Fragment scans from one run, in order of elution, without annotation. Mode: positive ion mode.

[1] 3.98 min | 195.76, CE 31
|MZ|Intensity|
|:-:|:-:|
|150.09|7|
|151.03|7|
|163.21|25|
|163.99|100|
|177.13|10|
|178.07|9|

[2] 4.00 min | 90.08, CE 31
|MZ|Intensity|
|:-:|:-:|
|57.20|5|
|58.15|5|
|60.69|16|
|61.52|39|
|62.13|76|
|72.07|100|
|73.17|6|
|90.17|8|

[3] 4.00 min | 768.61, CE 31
|MZ|Intensity|
|:-:|:-:|
|521.46|60|
|574.70|30|
|578.05|54|
|579.17|22|
|622.45|19|
|631.26|100|
|631.90|49|
|707.24|39|
|724.49|17|
|756.63|23|

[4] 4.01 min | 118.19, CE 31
|MZ|Intensity|
|:-:|:-:|
|72.11|100|

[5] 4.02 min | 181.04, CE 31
|MZ|Intensity|
|:-:|:-:|
|133.15|62|
|134.13|100|
|135.10|22|
|148.99|33|
|162.03|6|
|163.16|12|

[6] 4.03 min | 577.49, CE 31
|MZ|Intensity|
|:-:|:-:|
|221.03|13|
|229.56|13|
|243.03|9|
|251.48|19|
|265.05|8|
|273.58|19|
|295.53|18|
|524.76|15|
|546.89|26|
|560.34|100|

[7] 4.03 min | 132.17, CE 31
|MZ|Intensity|
|:-:|:-:|
|86.13|100|

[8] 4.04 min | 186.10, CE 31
|MZ|Intensity|
|:-:|:-:|
|110.09|68|
|123.19|15|
|139.22|13|
|140.15|9|
|152.98|11|
|157.07|22|
|167.10|100|
|168.19|39|
|169.06|69|
|170.07|9|

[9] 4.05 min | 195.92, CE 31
|MZ|Intensity|
|:-:|:-:|
|134.16|12|
|135.11|9|
|150.19|4|
|151.12|12|
|163.31|21|
|163.97|100|
|177.13|7|
|178.12|7|

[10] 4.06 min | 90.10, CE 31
|MZ|Intensity|
|:-:|:-:|
|60.41|8|
|61.30|38|
|62.11|90|
|72.12|100|
|73.13|8|

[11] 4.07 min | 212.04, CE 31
|MZ|Intensity|
|:-:|:-:|
|149.12|8|
|151.12|6|
|179.12|5|
|193.09|21|
|194.09|11|
|195.10|100|

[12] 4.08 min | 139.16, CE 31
|MZ|Intensity|
|:-:|:-:|
|69.10|100|
|83.06|11|
|95.11|6|
|97.12|5|
|107.11|5|
|121.12|44|
|139.17|5|

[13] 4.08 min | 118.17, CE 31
|MZ|Intensity|
|:-:|:-:|
|72.11|100|

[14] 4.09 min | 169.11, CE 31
|MZ|Intensity|
|:-:|:-:|
|123.15|7|
|137.00|37|
|141.13|19|
|150.15|100|
|151.11|98|

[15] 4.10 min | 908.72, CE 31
|MZ|Intensity|
|:-:|:-:|
|538.08|26|
|541.28|7|
|637.02|30|
|693.63|12|
|707.24|19|
|738.36|28|
|739.15|12|
|795.13|28|
|834.78|51|
|840.59|100|

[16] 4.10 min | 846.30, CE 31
|MZ|Intensity|
|:-:|:-:|
|538.17|62|
|636.81|30|
|730.97|27|
|801.72|27|
|807.65|22|
|824.28|25|
|828.37|34|
|829.84|100|
|832.62|30|
|834.80|22|

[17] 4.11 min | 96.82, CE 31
|MZ|Intensity|
|:-:|:-:|
|55.12|55|
|67.01|14|
|69.08|85|
|79.12|100|
|97.20|7|

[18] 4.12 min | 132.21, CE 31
|MZ|Intensity|
|:-:|:-:|
|86.15|100|

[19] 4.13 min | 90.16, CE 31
|MZ|Intensity|
|:-:|:-:|
|61.34|22|
|62.09|63|
|72.07|100|

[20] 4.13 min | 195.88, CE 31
|MZ|Intensity|
|:-:|:-:|
|134.15|24|
|135.14|13|
|151.09|4|
|163.88|100|
|177.07|8|
|178.05|6|

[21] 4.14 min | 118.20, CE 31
|MZ|Intensity|
|:-:|:-:|
|72.11|100|

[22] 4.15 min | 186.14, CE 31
|MZ|Intensity|
|:-:|:-:|
|110.13|67|
|139.15|16|
|140.15|15|
|141.16|12|
|153.05|16|
|155.16|23|
|157.11|19|
|167.12|100|
|168.23|38|
|169.08|49|

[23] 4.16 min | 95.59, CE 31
|MZ|Intensity|
|:-:|:-:|
|63.27|25|
|67.08|100|
|68.02|7|
|78.04|12|
|95.28|19|
|95.98|7|

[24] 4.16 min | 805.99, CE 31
|MZ|Intensity|
|:-:|:-:|
|574.78|5|
|577.96|13|
|631.42|18|
|634.31|10|
|707.17|7|
|724.51|16|
|744.90|5|
|752.91|6|
|756.31|8|
|762.25|100|

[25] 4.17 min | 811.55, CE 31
|MZ|Intensity|
|:-:|:-:|
|494.81|22|
|644.02|8|
|681.07|9|
|739.70|17|
|745.64|100|
|781.94|7|
|795.23|23|
|797.55|10|
|799.75|9|
|801.79|18|

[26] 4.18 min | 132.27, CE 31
|MZ|Intensity|
|:-:|:-:|
|86.13|100|

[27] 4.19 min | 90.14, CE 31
|MZ|Intensity|
|:-:|:-:|
|61.19|34|
|62.05|77|
|72.06|100|
|73.17|5|

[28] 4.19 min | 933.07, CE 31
|MZ|Intensity|
|:-:|:-:|
|538.11|21|
|637.11|40|
|707.23|14|
|738.39|23|
|739.02|21|
|795.19|11|
|858.87|51|
|864.72|100|

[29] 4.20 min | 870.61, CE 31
|MZ|Intensity|
|:-:|:-:|
|582.30|23|
|740.21|43|
|762.51|21|
|766.76|100|
|767.46|70|
|791.68|37|
|817.18|16|
|854.82|16|
|856.93|18|
|858.89|17|

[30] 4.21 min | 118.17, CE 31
|MZ|Intensity|
|:-:|:-:|
|72.12|100|

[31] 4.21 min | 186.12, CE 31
|MZ|Intensity|
|:-:|:-:|
|86.23|27|
|110.03|90|
|112.12|18|
|123.19|20|
|139.11|17|
|153.05|16|
|157.07|23|
|167.07|100|
|168.15|58|
|169.04|84|

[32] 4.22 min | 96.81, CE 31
|MZ|Intensity|
|:-:|:-:|
|55.16|38|
|67.13|7|
|68.05|6|
|69.15|77|
|79.00|100|
|96.99|9|

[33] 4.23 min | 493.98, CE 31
|MZ|Intensity|
|:-:|:-:|
|482.32|100|

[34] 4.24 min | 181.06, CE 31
|MZ|Intensity|
|:-:|:-:|
|133.09|62|
|134.12|100|
|135.13|24|
|148.99|27|
|162.08|6|
|163.11|10|

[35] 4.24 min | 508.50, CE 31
|MZ|Intensity|
|:-:|:-:|
|497.09|100|

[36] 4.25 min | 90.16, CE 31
|MZ|Intensity|
|:-:|:-:|
|58.05|4|
|60.92|18|
|61.97|86|
|72.09|100|
|90.17|4|

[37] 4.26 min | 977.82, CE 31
|MZ|Intensity|
|:-:|:-:|
|824.90|52|
|860.66|37|
|932.60|61|
|950.01|65|
|950.97|39|
|955.71|51|
|958.59|36|
|959.49|57|
|962.56|100|
|967.53|37|

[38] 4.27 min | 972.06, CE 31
|MZ|Intensity|
|:-:|:-:|
|834.10|16|
|876.80|13|
|889.95|16|
|890.81|34|
|902.67|12|
|927.31|100|
|928.29|31|
|946.95|14|
|953.36|21|
|955.71|23|

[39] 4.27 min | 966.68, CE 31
|MZ|Intensity|
|:-:|:-:|
|557.93|8|
|826.78|5|
|882.97|39|
|883.95|4|
|884.95|15|
|916.64|17|
|921.97|6|
|922.64|100|
|934.54|7|
|935.67|6|

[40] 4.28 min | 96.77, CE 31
|MZ|Intensity|
|:-:|:-:|
|55.09|61|
|67.22|6|
|69.13|70|
|79.09|100|

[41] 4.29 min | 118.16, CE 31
|MZ|Intensity|
|:-:|:-:|
|72.11|100|

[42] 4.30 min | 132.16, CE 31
|MZ|Intensity|
|:-:|:-:|
|86.12|100|

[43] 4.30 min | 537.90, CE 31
|MZ|Intensity|
|:-:|:-:|
|251.48|5|
|273.54|6|
|291.19|5|
|320.43|6|
|335.20|4|
|349.75|5|
|364.55|4|
|502.75|5|
|519.83|7|
|526.36|100|

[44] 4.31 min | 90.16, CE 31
|MZ|Intensity|
|:-:|:-:|
|60.63|10|
|61.43|28|
|62.09|73|
|72.05|100|
|73.16|6|
|90.09|6|

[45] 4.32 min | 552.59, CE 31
|MZ|Intensity|
|:-:|:-:|
|221.06|5|
|229.59|5|
|251.61|8|
|273.39|6|
|295.65|5|
|320.43|5|
|335.12|8|
|517.33|5|
|532.11|6|
|541.00|100|

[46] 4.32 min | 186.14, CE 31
|MZ|Intensity|
|:-:|:-:|
|110.09|79|
|123.18|22|
|139.14|14|
|140.11|15|
|149.14|12|
|153.02|19|
|157.07|22|
|167.06|93|
|168.21|54|
|169.01|100|

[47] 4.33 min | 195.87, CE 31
|MZ|Intensity|
|:-:|:-:|
|151.04|10|
|163.20|16|
|163.95|100|
|177.04|10|
|178.09|11|
|179.06|4|

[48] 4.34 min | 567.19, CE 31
|MZ|Intensity|
|:-:|:-:|
|221.16|8|
|251.67|8|
|273.61|8|
|291.29|7|
|306.06|8|
|320.60|7|
|335.19|9|
|349.76|8|
|546.80|8|
|555.78|100|

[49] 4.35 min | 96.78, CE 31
|MZ|Intensity|
|:-:|:-:|
|55.04|57|
|67.07|7|
|67.82|6|
|69.16|75|
|79.14|100|

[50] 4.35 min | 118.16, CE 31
|MZ|Intensity|
|:-:|:-:|
|72.10|100|

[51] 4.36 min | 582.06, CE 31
|MZ|Intensity|
|:-:|:-:|
|221.13|8|
|229.61|8|
|251.50|6|
|291.29|8|
|295.63|6|
|320.60|11|
|349.82|8|
|364.43|6|
|561.45|10|
|570.46|100|

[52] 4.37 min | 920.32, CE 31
|MZ|Intensity|
|:-:|:-:|
|852.01|34|
|874.96|79|
|876.16|38|
|885.49|34|
|891.26|36|
|896.71|43|
|901.23|55|
|902.23|59|
|906.11|42|
|907.58|100|

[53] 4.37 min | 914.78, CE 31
|MZ|Intensity|
|:-:|:-:|
|831.79|35|
|849.03|38|
|869.99|70|
|870.92|41|
|875.15|37|
|895.37|40|
|896.13|36|
|897.32|59|
|898.47|40|
|913.27|100|

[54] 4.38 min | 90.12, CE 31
|MZ|Intensity|
|:-:|:-:|
|60.80|11|
|61.60|45|
|62.20|40|
|72.08|100|
|73.09|4|

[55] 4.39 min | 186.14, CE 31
|MZ|Intensity|
|:-:|:-:|
|110.09|81|
|123.09|23|
|139.07|14|
|153.06|18|
|154.05|17|
|157.07|23|
|158.14|20|
|167.07|100|
|168.09|41|
|169.02|84|

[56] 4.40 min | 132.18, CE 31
|MZ|Intensity|
|:-:|:-:|
|86.10|100|

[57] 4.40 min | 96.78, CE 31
|MZ|Intensity|
|:-:|:-:|
|55.12|84|
|67.09|15|
|68.24|6|
|69.18|100|
|79.08|73|
|97.18|7|

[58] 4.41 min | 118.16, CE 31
|MZ|Intensity|
|:-:|:-:|
|72.09|100|

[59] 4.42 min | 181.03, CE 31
|MZ|Intensity|
|:-:|:-:|
|133.15|60|
|134.15|100|
|135.11|23|
|148.95|28|
|162.07|6|
|163.11|11|

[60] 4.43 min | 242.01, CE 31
|MZ|Intensity|
|:-:|:-:|
|225.11|100|

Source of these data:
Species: Rattus norvegicus
Mass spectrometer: Thermo Q Exactive Orbitrap
Sample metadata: material: brain tissue; method: positive mode, reversed phase C18-PFP; chromatography: Reversed phase; ACE Excel 2 C18-PFP (100 x 2.1mm, 2um)
Dataset: Cocaine administration and withdrawal
Repository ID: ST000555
